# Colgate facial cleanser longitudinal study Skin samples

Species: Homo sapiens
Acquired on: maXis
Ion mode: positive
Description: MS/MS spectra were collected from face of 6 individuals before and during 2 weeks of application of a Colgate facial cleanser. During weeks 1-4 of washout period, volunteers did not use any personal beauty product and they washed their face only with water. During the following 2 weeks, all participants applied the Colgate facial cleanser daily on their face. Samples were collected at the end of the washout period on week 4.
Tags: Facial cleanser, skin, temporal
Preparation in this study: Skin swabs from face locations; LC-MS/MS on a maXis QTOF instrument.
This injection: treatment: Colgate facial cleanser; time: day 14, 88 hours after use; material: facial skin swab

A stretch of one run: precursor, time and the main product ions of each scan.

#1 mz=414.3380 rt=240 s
(136.0710,13)
(147.0820,14)
(243.1670,18)
(291.1287,17)
(309.0765,14)
(330.1682,15)
(353.1884,14)
(354.0633,14)
(376.1752,15)
(414.3338,100)

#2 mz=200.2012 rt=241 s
(105.0719,31)
(200.2029,100)

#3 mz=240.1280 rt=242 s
(95.0829,5)
(105.0315,21)
(139.1110,6)
(163.0759,100)
(164.0680,8)
(175.1182,7)
(205.1241,6)
(223.0983,5)
(223.1366,5)
(235.1030,8)

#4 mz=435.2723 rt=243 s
(107.0712,21)
(175.1034,30)
(189.1159,52)
(231.1220,31)
(377.1936,21)
(401.2098,33)
(401.2544,18)
(419.2228,21)
(433.2552,21)
(435.2686,100)

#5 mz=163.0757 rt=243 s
(84.3769,5)
(105.0349,38)
(163.0736,100)

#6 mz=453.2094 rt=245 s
(113.0948,11)
(123.0484,12)
(189.1665,14)
(192.1116,10)
(265.1074,16)
(292.1587,14)
(296.2023,10)
(311.2103,11)
(451.2654,100)
(453.2080,56)

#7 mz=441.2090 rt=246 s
(111.0695,9)
(163.0728,8)
(166.0578,8)
(175.1275,8)
(219.1373,9)
(267.1130,9)
(295.1920,10)
(322.2162,9)
(425.3136,9)
(441.2129,100)

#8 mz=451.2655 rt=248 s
(114.9643,23)
(167.0652,48)
(252.1286,31)
(261.1091,35)
(291.1511,39)
(335.1880,24)
(365.1669,23)
(449.2213,40)
(449.2668,47)
(451.2653,100)

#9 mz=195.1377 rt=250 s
(83.0515,52)
(89.0627,47)
(93.0693,100)
(99.0793,50)
(111.0827,30)
(121.0634,32)
(121.1002,37)
(133.1028,47)
(149.1387,51)
(169.1199,29)

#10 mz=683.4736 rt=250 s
(119.0813,6)
(191.0597,5)
(214.0636,6)
(264.0632,6)
(315.1870,7)
(351.2131,11)
(353.2282,100)
(354.2321,28)
(355.2293,9)
(360.0795,7)

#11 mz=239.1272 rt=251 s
(117.0846,4)
(137.1287,11)
(163.0741,35)
(205.2008,11)
(239.1241,100)

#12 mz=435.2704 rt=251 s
(113.0359,20)
(156.1173,14)
(229.1382,13)
(253.1825,14)
(264.1005,13)
(365.1690,14)
(419.2415,14)
(433.2154,18)
(433.2520,26)
(435.2672,100)

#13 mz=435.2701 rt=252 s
(167.0663,10)
(180.0156,7)
(193.1190,11)
(207.1041,7)
(234.1135,8)
(245.1379,14)
(293.1234,7)
(433.2445,12)
(433.2895,8)
(435.2737,100)

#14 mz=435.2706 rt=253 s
(179.0701,14)
(209.0827,16)
(235.1254,12)
(259.1728,10)
(308.1405,10)
(327.1628,10)
(375.2152,10)
(425.2452,13)
(433.2567,29)
(435.2686,100)

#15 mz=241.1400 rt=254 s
(97.0643,22)
(125.1279,23)
(143.1448,14)
(165.1624,15)
(193.0833,17)
(194.1508,9)
(195.1224,40)
(207.1372,18)
(222.1826,12)
(241.1398,100)

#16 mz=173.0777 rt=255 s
(149.9412,14)
(150.0135,12)
(157.0880,18)
(173.0798,100)

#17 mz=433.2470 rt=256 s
(125.0954,9)
(189.1164,29)
(226.0776,9)
(227.1276,44)
(228.1311,9)
(245.1367,100)
(397.2216,20)
(415.2339,21)
(416.2360,17)
(431.2462,10)

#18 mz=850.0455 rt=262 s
(207.0623,5)
(248.9196,5)
(391.9354,6)
(451.9420,7)
(543.9660,6)
(563.9661,5)
(675.9849,7)
(807.9982,100)
(809.0035,17)
(850.0481,40)

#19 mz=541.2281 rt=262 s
(133.0455,19)
(168.1029,19)
(174.1381,17)
(188.0796,18)
(227.1343,20)
(369.1464,23)
(507.4861,23)
(510.5052,18)
(538.3339,21)
(541.2272,100)

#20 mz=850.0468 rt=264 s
(121.1025,6)
(193.0942,6)
(431.9539,7)
(471.9536,8)
(563.9777,6)
(655.9678,8)
(675.9753,15)
(808.0004,100)
(808.9982,8)
(850.0540,34)

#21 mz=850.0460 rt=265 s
(319.9334,18)
(339.9373,8)
(359.9510,10)
(431.9447,8)
(543.9573,7)
(655.9602,10)
(675.9866,28)
(807.9987,100)
(809.0035,16)
(850.0407,38)

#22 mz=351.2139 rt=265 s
(135.0457,52)
(167.0145,59)
(173.0926,55)
(183.0976,58)
(227.1599,59)
(235.0923,68)
(284.1546,58)
(328.1617,58)
(349.1949,100)
(349.2351,76)

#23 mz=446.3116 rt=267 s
(110.0695,10)
(132.0928,3)
(149.0956,3)
(156.0769,100)
(157.0786,17)
(241.0963,4)
(245.1226,3)
(277.1855,4)
(291.2427,3)
(427.2366,4)

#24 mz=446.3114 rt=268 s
(111.0712,14)
(151.1135,5)
(155.0791,4)
(156.0779,100)
(157.0808,9)
(193.1252,6)
(209.0419,4)
(237.1078,6)
(406.2225,5)
(427.2463,4)

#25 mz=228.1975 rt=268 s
(99.0498,40)
(109.0674,32)
(123.1159,26)
(153.0577,24)
(163.1363,18)
(185.0488,28)
(191.1107,24)
(192.1818,23)
(211.0998,20)
(228.2008,100)

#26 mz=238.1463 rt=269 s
(105.0335,100)
(111.1103,40)
(163.0811,34)
(178.1162,10)
(182.0927,23)
(219.2022,16)
(222.2003,34)

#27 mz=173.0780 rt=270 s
(113.1308,30)
(131.9290,12)
(149.9377,10)
(149.9770,19)
(173.0745,100)

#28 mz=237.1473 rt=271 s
(83.0627,20)
(93.0678,19)
(96.0679,18)
(178.1197,18)
(181.0863,8)
(219.1230,15)
(219.2177,12)
(237.1454,100)

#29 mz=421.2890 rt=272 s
(129.0576,6)
(179.1066,5)
(208.0834,7)
(228.1969,7)
(246.0490,6)
(385.2078,8)
(387.2616,7)
(419.2393,39)
(419.2782,12)
(421.2917,100)

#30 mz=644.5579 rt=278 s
(171.1212,5)
(181.1214,5)
(240.2314,100)
(241.2273,6)
(343.2941,79)
(344.2929,11)
(365.2720,5)
(365.2906,5)
(387.1447,5)
(625.3693,5)

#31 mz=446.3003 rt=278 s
(141.0955,17)
(149.0540,13)
(157.1167,12)
(199.0917,13)
(211.0604,16)
(212.0496,11)
(361.2269,11)
(400.2963,26)
(405.2191,15)
(446.2978,100)

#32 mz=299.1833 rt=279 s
(104.0773,12)
(120.0883,18)
(135.1120,13)
(158.1223,13)
(176.0913,10)
(228.2410,18)
(237.1129,11)
(239.2476,16)
(251.2312,13)
(299.1820,100)

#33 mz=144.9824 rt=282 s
(121.9678,32)
(122.9646,12)
(131.9683,4)
(144.9812,100)

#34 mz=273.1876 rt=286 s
(106.0488,73)
(122.1031,59)
(123.0423,73)
(123.1190,100)
(174.0615,56)
(227.2006,63)
(239.1311,60)
(254.2445,63)
(255.1814,68)
(271.2734,78)

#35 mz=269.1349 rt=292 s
(117.0389,37)
(125.1345,33)
(156.0819,26)
(185.1552,26)
(207.1273,36)
(211.2043,28)
(226.2569,30)
(227.2516,32)
(229.2157,100)
(267.1476,33)

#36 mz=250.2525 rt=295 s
(93.0723,20)
(192.0041,11)
(225.9828,14)
(245.1110,14)
(248.2322,21)
(250.2534,100)

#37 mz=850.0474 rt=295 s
(222.9679,7)
(246.9237,8)
(316.2821,32)
(469.2524,7)
(543.9625,12)
(591.0392,8)
(675.9949,14)
(808.0010,100)
(808.9953,17)
(850.0473,60)

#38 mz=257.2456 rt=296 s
(95.0844,100)
(136.1156,40)
(137.1319,42)
(164.1060,45)
(181.1598,25)
(183.1567,28)
(210.1211,65)
(238.2134,42)
(240.2565,33)
(257.2443,84)

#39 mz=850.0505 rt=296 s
(338.2591,7)
(505.2159,7)
(563.9595,8)
(583.9799,12)
(655.9857,8)
(675.9844,10)
(686.3692,9)
(808.0009,100)
(809.0096,24)
(850.0470,46)

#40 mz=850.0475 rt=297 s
(245.9477,9)
(347.2448,7)
(563.9705,10)
(583.9654,7)
(655.9843,15)
(695.9703,7)
(807.9269,7)
(807.9978,100)
(809.0158,16)
(850.0383,38)

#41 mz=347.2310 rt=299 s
(99.0464,8)
(155.1038,9)
(174.1525,10)
(183.1374,9)
(219.1095,8)
(249.1546,9)
(287.1996,12)
(305.2587,9)
(320.2317,9)
(347.2280,100)

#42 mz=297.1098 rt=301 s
(107.0477,19)
(137.1355,26)
(139.1132,20)
(181.1252,20)
(221.2303,19)
(258.2490,21)
(275.2549,25)
(278.1781,18)
(295.2241,30)
(297.1092,100)

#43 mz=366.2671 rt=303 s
(110.0709,88)
(111.0722,43)
(119.0871,24)
(151.1501,24)
(156.0756,100)
(179.1089,27)
(211.0870,21)
(299.2153,23)
(320.2682,36)
(349.2281,21)

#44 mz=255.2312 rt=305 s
(127.1545,22)
(143.1086,16)
(171.1427,35)
(178.1162,21)
(179.0674,17)
(197.1964,23)
(233.0477,20)
(237.1200,16)
(237.2225,100)
(253.2112,26)

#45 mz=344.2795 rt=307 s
(97.1030,38)
(109.1027,26)
(112.1062,27)
(155.1041,23)
(181.1577,20)
(227.1970,41)
(235.1997,22)
(240.2305,46)
(325.2418,28)
(344.2752,100)

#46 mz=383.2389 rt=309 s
(97.0653,4)
(159.0764,9)
(214.1339,4)
(233.1130,6)
(317.2217,6)
(323.1816,5)
(338.2274,4)
(367.2469,7)
(381.2616,54)
(383.2415,100)

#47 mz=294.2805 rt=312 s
(109.0675,13)
(147.1158,21)
(149.1363,18)
(155.1008,18)
(211.1719,16)
(240.9731,12)
(246.1559,27)
(265.2654,19)
(277.2076,33)
(294.2826,100)

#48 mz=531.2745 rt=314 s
(118.0880,16)
(119.0859,100)
(120.0863,10)
(133.0679,10)
(134.0705,9)
(307.1177,13)
(341.1304,8)
(397.1915,11)
(415.2072,8)
(416.2172,10)

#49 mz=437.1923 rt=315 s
(182.1020,14)
(184.0756,26)
(191.0709,19)
(223.1465,17)
(241.1131,13)
(314.1701,15)
(338.1740,13)
(403.2938,16)
(435.2950,32)
(437.1918,100)

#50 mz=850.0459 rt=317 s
(248.9182,4)
(319.9307,5)
(451.9522,4)
(543.9614,6)
(655.9717,4)
(675.9783,12)
(807.9999,100)
(808.9974,12)
(810.0163,5)
(850.0461,50)

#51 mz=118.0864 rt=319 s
(117.9607,11)
(118.0860,100)

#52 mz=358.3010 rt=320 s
(159.1107,100)
(173.1381,80)
(182.0902,68)
(183.1390,79)
(189.1180,56)
(189.2156,57)
(255.1380,63)
(277.2151,68)
(299.2575,60)
(313.7921,65)

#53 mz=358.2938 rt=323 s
(85.0279,29)
(153.1019,14)
(160.1209,19)
(193.0890,11)
(277.2101,12)
(317.1087,11)
(339.2944,17)
(343.2089,23)
(356.3011,11)
(358.2989,100)

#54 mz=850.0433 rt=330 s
(227.1638,8)
(299.9337,9)
(318.9276,8)
(319.9307,8)
(359.9399,11)
(431.9430,8)
(675.9922,24)
(808.0040,100)
(809.0085,16)
(850.0485,68)

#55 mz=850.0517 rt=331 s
(317.9382,9)
(523.9588,6)
(563.9650,13)
(655.9895,6)
(675.9760,15)
(807.6172,7)
(808.0008,100)
(809.0110,21)
(846.5049,6)
(850.0477,38)

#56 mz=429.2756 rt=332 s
(95.0512,6)
(99.0455,8)
(109.0660,7)
(213.1235,6)
(266.1531,6)
(270.1950,6)
(373.2063,8)
(395.2656,6)
(427.2277,8)
(429.2758,100)

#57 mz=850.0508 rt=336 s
(282.2773,7)
(319.9385,10)
(379.2432,5)
(675.9721,11)
(676.9967,5)
(808.0019,100)
(808.9964,12)
(810.0069,6)
(848.4918,6)
(850.0504,36)

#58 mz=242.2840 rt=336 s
(95.0848,26)
(125.0655,14)
(125.1015,22)
(129.0896,17)
(199.2235,13)
(200.2034,34)
(201.1848,15)
(205.1161,11)
(207.1738,25)
(242.2815,100)

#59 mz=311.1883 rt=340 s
(85.1028,56)
(95.0889,24)
(97.0633,27)
(133.1036,25)
(231.2042,27)
(265.2216,30)
(293.1790,24)
(293.2098,100)
(294.2119,36)
(309.2086,47)

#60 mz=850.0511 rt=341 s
(227.9278,6)
(319.9326,11)
(431.9510,5)
(542.3242,5)
(543.9619,4)
(563.9610,5)
(675.9761,11)
(807.9971,100)
(808.9996,29)
(850.0545,33)

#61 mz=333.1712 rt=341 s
(117.0682,10)
(253.2197,100)
(255.2161,15)
(257.2192,14)
(271.2041,75)
(272.2013,31)
(280.2913,15)
(314.2939,11)
(315.2349,22)
(315.3179,11)

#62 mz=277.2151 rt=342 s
(91.0562,52)
(109.0999,64)
(125.0946,49)
(149.0264,33)
(150.0491,35)
(167.0299,40)
(183.1708,45)
(235.1596,38)
(257.2116,87)
(258.2209,100)

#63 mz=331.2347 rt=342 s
(219.2041,6)
(232.1698,5)
(251.1915,7)
(253.2103,12)
(255.2354,7)
(268.2647,7)
(271.2035,100)
(272.2096,23)
(315.2359,9)
(329.2681,10)

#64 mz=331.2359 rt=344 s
(90.0575,31)
(97.1003,10)
(149.0626,12)
(245.1599,10)
(253.2071,31)
(256.2415,11)
(271.2032,17)
(272.2194,100)
(311.2534,15)
(329.2695,12)

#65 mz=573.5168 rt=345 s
(177.1110,4)
(249.2542,4)
(272.2202,4)
(284.2941,24)
(294.2016,5)
(301.1402,6)
(302.3054,100)
(303.1931,10)
(303.3094,22)
(305.1971,9)

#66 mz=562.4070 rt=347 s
(272.2255,3)
(291.1918,100)
(291.2416,2)
(292.1973,15)
(293.2059,3)
(294.2040,96)
(295.2025,4)
(441.3181,1)
(481.3611,2)
(481.3942,1)

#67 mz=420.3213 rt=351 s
(91.0571,29)
(93.0442,31)
(127.0768,25)
(151.0764,23)
(187.1086,22)
(253.1445,34)
(338.2482,30)
(397.2438,24)
(418.1905,24)
(420.3171,100)

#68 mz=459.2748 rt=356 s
(133.0857,3)
(195.1208,4)
(231.0580,4)
(319.2836,100)
(320.2866,11)
(363.3120,39)
(364.3132,6)
(365.3213,4)
(380.3390,4)
(381.3477,10)

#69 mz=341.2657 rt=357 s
(95.0431,11)
(109.1038,12)
(163.0728,25)
(167.1109,11)
(179.1462,12)
(201.1643,11)
(312.1723,9)
(339.2318,9)
(339.2540,9)
(341.2657,100)

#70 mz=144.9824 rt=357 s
(103.9582,11)
(116.9682,6)
(121.9667,100)
(131.9595,9)
(144.9834,68)

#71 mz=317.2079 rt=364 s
(95.0867,12)
(150.0690,11)
(227.1994,7)
(254.2495,11)
(255.1485,6)
(283.2270,7)
(297.2362,6)
(298.3090,8)
(315.1957,7)
(317.2068,100)

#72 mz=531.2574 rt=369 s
(89.0611,5)
(133.0877,4)
(177.1109,4)
(283.1767,5)
(411.3079,4)
(451.3628,63)
(452.3632,22)
(453.3720,5)
(470.3896,3)
(531.2572,100)

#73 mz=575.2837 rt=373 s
(133.0864,10)
(177.1157,9)
(293.2061,7)
(301.2727,8)
(307.2246,26)
(327.2060,15)
(455.3342,11)
(495.3888,98)
(496.3918,23)
(575.2829,100)

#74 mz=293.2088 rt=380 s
(167.1169,8)
(177.1342,10)
(185.1261,6)
(193.1578,5)
(233.1609,7)
(249.1857,8)
(277.2258,10)
(291.1862,13)
(291.2172,6)
(293.2068,100)

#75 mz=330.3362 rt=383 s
(184.1468,15)
(218.9961,12)
(223.2093,25)
(232.2156,12)
(241.2220,17)
(294.3084,14)
(312.3270,49)
(313.3363,14)
(315.2499,39)
(330.3330,100)

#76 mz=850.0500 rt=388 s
(201.1640,5)
(303.9213,5)
(382.2589,5)
(399.3040,5)
(635.9634,5)
(675.9863,8)
(807.9998,100)
(809.0118,18)
(847.4809,6)
(850.0627,33)

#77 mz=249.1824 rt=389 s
(95.0870,27)
(125.0853,16)
(126.0924,20)
(167.1053,15)
(189.1192,21)
(249.1799,100)

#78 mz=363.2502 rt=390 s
(83.0880,11)
(111.0478,13)
(151.0931,6)
(155.1068,6)
(221.0697,6)
(221.1305,6)
(281.2458,12)
(301.2599,7)
(303.2546,7)
(363.2483,100)

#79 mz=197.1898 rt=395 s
(81.0690,42)
(83.0820,24)
(95.0875,89)
(97.1013,100)
(109.1007,53)
(110.1052,25)
(137.1306,44)
(152.0378,27)
(179.1849,54)
(197.1922,79)

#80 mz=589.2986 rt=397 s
(171.1047,5)
(197.1179,5)
(293.2050,16)
(305.2112,6)
(321.2399,15)
(469.3493,9)
(509.3993,15)
(510.4022,5)
(587.4014,7)
(589.3024,100)

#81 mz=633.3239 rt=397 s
(265.1046,1)
(310.1328,2)
(333.2357,1)
(345.2411,2)
(513.3761,7)
(514.3823,4)
(553.3704,3)
(630.4510,1)
(631.4025,1)
(633.3242,100)

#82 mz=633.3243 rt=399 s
(195.1420,12)
(293.2122,12)
(315.1288,14)
(321.2451,31)
(337.1024,17)
(366.2887,14)
(421.2035,12)
(513.3747,13)
(553.4258,14)
(633.3228,100)

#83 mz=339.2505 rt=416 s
(124.0572,15)
(187.1100,12)
(280.2533,20)
(281.2388,14)
(301.2564,8)
(320.2524,12)
(337.1066,24)
(337.2177,8)
(337.2732,25)
(339.2495,100)

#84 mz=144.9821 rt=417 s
(99.0508,4)
(103.9579,12)
(104.9622,5)
(121.9662,81)
(122.9701,6)
(123.9620,3)
(131.9619,19)
(144.9811,100)

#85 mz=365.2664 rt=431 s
(100.1204,9)
(132.1069,13)
(149.1344,10)
(183.1362,9)
(195.1173,10)
(206.0898,9)
(299.1917,10)
(344.2294,9)
(363.3008,20)
(365.2699,100)

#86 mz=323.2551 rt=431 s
(93.0726,3)
(153.0883,2)
(153.1243,2)
(165.1253,5)
(261.2162,3)
(277.2185,6)
(305.2414,3)
(321.2029,3)
(321.2398,32)
(323.2545,100)

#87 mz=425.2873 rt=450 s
(87.0463,11)
(89.0616,12)
(133.0892,11)
(161.0910,10)
(215.1834,10)
(245.2363,11)
(324.3300,10)
(405.3427,13)
(423.3098,78)
(425.2882,100)

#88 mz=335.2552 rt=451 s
(87.0429,2)
(157.0996,2)
(174.9866,2)
(181.1191,3)
(197.1545,2)
(239.0917,2)
(274.1263,3)
(317.1470,2)
(333.2788,3)
(335.2544,100)

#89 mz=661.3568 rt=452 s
(265.0972,1)
(335.2537,1)
(347.2556,3)
(541.4058,8)
(542.4143,3)
(581.3851,1)
(581.4567,3)
(658.4524,1)
(659.4436,1)
(661.3574,100)

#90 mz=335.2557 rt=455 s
(95.0871,4)
(107.0724,1)
(169.0892,2)
(253.2204,2)
(271.2360,2)
(275.1316,2)
(333.2014,1)
(333.2433,3)
(333.2801,2)
(335.2546,100)

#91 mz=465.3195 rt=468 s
(153.0518,2)
(181.0463,1)
(227.1021,1)
(313.2755,6)
(336.2494,1)
(407.3283,20)
(408.3365,2)
(462.3567,1)
(463.3356,1)
(465.3181,100)

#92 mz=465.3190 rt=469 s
(163.1086,1)
(193.0914,2)
(209.0762,2)
(297.1471,1)
(313.2767,3)
(362.2316,1)
(407.3262,26)
(408.3348,6)
(463.3318,3)
(465.3193,100)

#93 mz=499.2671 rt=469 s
(187.0959,3)
(189.1201,2)
(227.1290,10)
(242.2963,2)
(245.1357,8)
(246.1424,3)
(313.2720,8)
(483.3684,4)
(497.3597,5)
(499.2685,100)

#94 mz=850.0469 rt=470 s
(117.0932,5)
(439.3364,7)
(499.2607,22)
(523.3599,8)
(563.9668,6)
(675.9868,8)
(808.0040,100)
(809.0015,23)
(847.5469,5)
(850.0440,50)

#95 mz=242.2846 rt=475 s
(83.0528,7)
(109.1009,8)
(130.0912,6)
(141.0966,4)
(149.1237,8)
(182.0806,5)
(215.2013,24)
(216.2060,4)
(233.2197,10)
(242.2814,100)

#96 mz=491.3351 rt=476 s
(123.1178,5)
(125.1052,6)
(139.1155,5)
(153.0513,9)
(299.2505,5)
(457.3706,5)
(489.2360,10)
(489.3215,5)
(489.3605,7)
(491.3338,100)

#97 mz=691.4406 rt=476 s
(201.1161,19)
(207.0991,18)
(227.1244,24)
(235.1063,23)
(261.1787,18)
(428.3749,21)
(543.2885,26)
(688.4904,19)
(689.4720,48)
(691.4457,100)

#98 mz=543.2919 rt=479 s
(151.1019,18)
(177.1184,16)
(185.1147,12)
(211.1321,17)
(309.2892,12)
(357.3231,20)
(463.3954,24)
(464.3981,29)
(540.3993,14)
(543.2942,100)

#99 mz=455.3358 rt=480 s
(175.1267,4)
(183.1355,5)
(189.1594,4)
(310.2404,4)
(310.3298,5)
(317.2440,4)
(327.2828,4)
(453.0417,4)
(453.3485,14)
(455.3362,100)

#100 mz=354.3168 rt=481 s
(109.1047,22)
(131.0906,22)
(147.1190,24)
(187.1461,24)
(271.2582,29)
(307.2664,100)
(308.2690,22)
(331.3033,55)
(332.2835,22)
(337.3074,33)

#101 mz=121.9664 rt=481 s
(103.9593,10)
(121.9663,100)

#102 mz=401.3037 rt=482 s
(163.0742,9)
(175.1465,6)
(207.1400,6)
(247.0667,6)
(283.2676,9)
(285.1723,6)
(341.3044,7)
(385.3103,6)
(399.2485,6)
(401.3029,100)

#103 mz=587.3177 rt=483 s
(131.0701,4)
(239.0848,3)
(291.2152,3)
(333.1725,4)
(467.3729,4)
(483.3828,4)
(507.4243,6)
(508.4187,4)
(585.4029,4)
(587.3188,100)

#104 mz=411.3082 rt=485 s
(135.0838,18)
(159.1014,33)
(159.1197,19)
(204.1864,19)
(225.1073,18)
(259.1634,19)
(277.2000,18)
(319.2924,21)
(394.4051,18)
(411.3031,100)

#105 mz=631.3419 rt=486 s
(123.1210,4)
(175.1465,4)
(441.3683,4)
(511.3958,19)
(512.4091,4)
(551.3918,6)
(551.4433,5)
(611.4517,4)
(629.4216,12)
(631.3464,100)

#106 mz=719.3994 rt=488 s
(99.0454,2)
(117.0951,3)
(177.1136,3)
(265.1020,2)
(380.2811,2)
(599.4460,8)
(600.4550,4)
(675.3724,2)
(717.5060,4)
(719.3989,100)

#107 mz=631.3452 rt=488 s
(151.1439,6)
(159.1133,5)
(186.1008,5)
(235.0920,6)
(265.2136,6)
(301.1395,5)
(511.4033,9)
(551.4484,7)
(629.4562,8)
(631.3423,100)

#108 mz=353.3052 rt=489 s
(93.0394,8)
(111.0820,5)
(201.0409,5)
(293.1370,4)
(331.3005,17)
(332.3111,8)
(336.2310,5)
(351.1871,3)
(351.2128,9)
(353.3007,100)

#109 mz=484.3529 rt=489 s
(115.1115,38)
(117.0876,48)
(173.1535,100)
(175.1303,18)
(231.1933,31)
(232.1997,23)
(249.2094,21)
(369.2582,27)
(481.3576,52)
(482.3682,22)

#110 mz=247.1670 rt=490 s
(124.0860,100)
(137.0970,5)
(148.0949,6)
(162.9710,6)
(165.1138,16)

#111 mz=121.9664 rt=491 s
(103.9554,16)
(121.9659,100)

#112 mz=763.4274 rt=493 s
(183.2098,3)
(391.2412,3)
(394.3100,4)
(643.4753,4)
(643.5060,4)
(645.5163,4)
(660.4738,4)
(683.5337,5)
(761.5173,5)
(763.4206,100)

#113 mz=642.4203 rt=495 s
(115.0780,64)
(130.0855,65)
(133.0864,100)
(213.1114,61)
(219.0482,68)
(282.1209,63)
(298.6773,61)
(311.2917,68)
(640.2374,64)
(640.4559,63)

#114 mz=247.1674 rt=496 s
(124.0858,100)
(125.0906,11)
(171.0988,9)
(189.1141,6)
(206.1304,7)
(247.1694,65)

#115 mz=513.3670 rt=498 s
(81.0308,40)
(115.1119,47)
(117.0924,51)
(173.1534,100)
(174.1572,13)
(175.1347,41)
(231.1946,50)
(233.1737,26)
(249.2014,15)
(289.2362,28)

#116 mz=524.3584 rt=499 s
(99.0784,5)
(115.1135,14)
(117.0895,7)
(173.1524,22)
(185.1453,5)
(214.1514,6)
(273.1677,9)
(331.2011,9)
(521.3891,6)
(524.3592,100)

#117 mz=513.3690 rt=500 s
(81.0318,13)
(115.1120,52)
(117.0900,43)
(173.1529,100)
(175.1329,16)
(231.1974,25)
(233.1760,24)
(291.2187,16)
(349.2603,11)
(429.2872,21)

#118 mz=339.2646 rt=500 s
(107.0840,12)
(121.0985,6)
(251.0939,9)
(293.2890,6)
(321.2036,9)
(324.1835,8)
(337.1053,37)
(337.1684,8)
(337.2139,9)
(339.2694,100)
